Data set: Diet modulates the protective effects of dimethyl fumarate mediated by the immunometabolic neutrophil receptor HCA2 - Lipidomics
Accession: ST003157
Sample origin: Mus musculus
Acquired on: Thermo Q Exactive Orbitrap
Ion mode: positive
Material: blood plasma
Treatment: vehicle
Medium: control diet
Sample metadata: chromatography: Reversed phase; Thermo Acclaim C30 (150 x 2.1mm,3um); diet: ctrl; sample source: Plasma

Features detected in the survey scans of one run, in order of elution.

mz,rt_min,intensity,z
1518.184,13.24,4.5e5,1
921.592,13.24,3.2e5,-
876.571,13.24,3.0e5,-
807.636,13.28,9.7e6,1
860.615,13.28,5.1e6,1
778.619,13.28,3.5e6,1
904.602,13.28,2.8e6,1
1398.150,13.28,2.5e6,1
698.256,13.28,2.4e6,1
752.558,13.28,1.6e6,1
1046.385,13.28,1.3e6,3
875.625,13.28,1.2e6,1
738.625,13.28,1.2e6,1
1424.165,13.28,1.2e6,1
756.636,13.28,9.4e5,1
990.705,13.28,8.8e5,-
928.602,13.28,7.6e5,1
1395.188,13.28,7.1e5,1
972.591,13.28,6.1e5,-
1421.205,13.28,4.4e5,1
852.587,13.28,4.1e5,-
772.588,13.28,3.9e5,-
842.527,13.28,3.8e5,-
1040.579,13.28,3.5e5,1
995.657,13.28,2.4e5,-
570.548,13.32,1.2e7,1
605.585,13.32,7.3e6,1
609.535,13.32,3.9e6,-
1197.087,13.32,2.3e6,-
626.514,13.32,2.2e6,1
778.577,13.32,9.5e5,1
569.541,13.32,8.9e5,-
346.333,13.32,8.7e5,-
299.258,13.32,6.8e5,-
678.529,13.32,6.2e5,1
604.579,13.32,4.8e5,-
814.570,13.32,4.6e5,-
576.572,13.32,4.5e5,-
844.620,13.32,4.2e5,1
943.609,13.32,3.5e5,1
